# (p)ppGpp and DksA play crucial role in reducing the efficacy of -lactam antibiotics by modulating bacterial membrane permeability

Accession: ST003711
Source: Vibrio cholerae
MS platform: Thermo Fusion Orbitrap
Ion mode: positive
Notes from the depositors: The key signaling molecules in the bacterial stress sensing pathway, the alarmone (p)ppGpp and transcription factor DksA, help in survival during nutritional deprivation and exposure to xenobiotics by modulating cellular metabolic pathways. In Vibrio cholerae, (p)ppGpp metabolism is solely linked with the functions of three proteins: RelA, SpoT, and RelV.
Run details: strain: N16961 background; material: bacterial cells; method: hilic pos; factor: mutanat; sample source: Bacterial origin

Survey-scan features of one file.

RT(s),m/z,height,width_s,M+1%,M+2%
300,754.9258,1.8e4,7,-,-
300,102.1278,1.4e4,12,-,-
300,779.8499,8.6e3,7,-,-
300,880.5020,7.2e3,28,-,-
300,778.8136,6.6e3,18,-,-
300,839.2887,5.8e3,11,-,-
302,116.1435,3.2e4,7,-,-
302,215.1390,2.9e4,12,-,-
302,242.2842,1.9e4,80,-,-
302,115.0754,6.1e3,142,-,-
302,357.2402,5.0e3,19,-,-
304,340.2596,3.3e4,19,-,-
304,304.2999,3.1e4,21,26,-
304,206.9666,2.9e4,9,-,-
304,334.8290,2.8e4,12,-,-
304,286.1762,2.2e4,9,-,-
304,408.7617,1.7e4,12,-,-
304,274.2740,1.5e4,12,-,-
304,730.1672,1.2e4,7,-,-
304,484.6915,1.1e4,11,-,-
304,616.5826,9.1e3,9,-,-
304,262.8947,9.1e3,7,-,-
304,542.6500,8.7e3,9,-,-
304,482.6942,7.8e3,11,-,-
304,566.4277,7.6e3,16,-,-
304,450.7765,7.4e3,7,-,-
304,361.8480,6.9e3,7,-,-
304,178.1227,6.1e3,73,-,-
304,486.6892,5.8e3,12,-,-
304,130.0863,4.4e3,16,-,-
304,221.1383,4.4e3,27,-,-
305,260.8965,3.4e4,11,-,-
305,296.8732,2.1e4,11,-,-
305,318.8551,2.0e4,12,-,-
305,244.9225,1.8e4,11,-,-
305,336.8266,1.6e4,11,-,-
305,392.7877,1.6e4,12,-,-
305,453.3436,1.5e4,21,-,-
305,468.7178,1.4e4,14,-,-
305,394.7851,1.4e4,11,-,-
305,410.7590,1.4e4,12,-,-
305,224.9387,1.3e4,7,-,-
305,280.8993,1.3e4,9,-,-
305,406.9180,1.2e4,7,-,-
305,239.2118,1.2e4,9,-,-
305,482.8298,1.1e4,7,-,-
305,444.8739,1.1e4,7,-,-
305,466.7202,1.1e4,12,-,-
305,320.8526,9.7e3,9,-,-
305,298.8705,9.3e3,9,-,-
305,618.5802,7.6e3,9,-,-
305,553.3689,7.2e3,122,-,-
305,302.8812,6.8e3,9,-,-
305,544.6476,6.5e3,7,-,-
305,376.8138,6.1e3,7,-,-
305,95.0241,6.1e3,34,-,-
305,470.7150,5.7e3,7,-,-
305,692.5131,5.6e3,11,-,-
305,212.0917,5.2e3,25,-,-
305,427.3783,4.6e3,16,-,-
305,526.6766,4.6e3,12,-,-
307,631.6110,3.5e4,7,42,-
307,306.9956,2.8e4,9,-,-
307,396.9022,2.7e4,9,-,-
307,194.1023,2.1e4,7,-,-
307,472.8322,1.5e4,7,-,-
307,269.0397,1.5e4,7,-,-
307,380.9283,1.5e4,7,-,-
307,174.1489,1.1e4,11,-,-
307,115.0867,9.4e3,9,-,-
307,100.1122,8.2e3,92,-,-
307,176.0917,7.4e3,14,-,-
307,144.1383,5.1e3,18,-,-
309,285.2285,3.4e4,16,-,-
309,398.3128,1.9e4,14,-,-
309,470.8347,1.4e4,9,-,-
309,398.8997,1.3e4,7,-,-
309,454.8609,1.0e4,7,-,-
309,544.7674,9.0e3,7,-,-
309,502.2436,4.3e3,20,-,-
311,144.1020,2.8e4,12,-,-
311,225.1962,1.5e4,11,-,-
311,116.8910,1.4e4,172,-,-
311,134.1176,9.8e3,11,-,-
311,152.0707,9.3e3,16,-,-
311,141.1023,8.1e3,11,-,-
311,192.1747,6.8e3,92,-,-
311,166.1074,4.6e3,11,-,-
313,229.1547,5.1e4,11,-,-
313,235.2016,3.1e4,7,-,-
313,318.7196,2.3e4,133,-,-
313,159.1128,1.7e4,11,-,-
313,117.1387,1.3e4,85,-,-
313,602.4706,1.0e4,30,-,-
313,320.2877,9.2e3,241,-,-
313,140.0682,8.8e3,9,-,-
313,175.1077,6.6e3,7,-,-
313,260.1606,6.6e3,9,-,-
313,137.1325,6.5e3,87,-,-
313,260.1493,6.5e3,7,-,-
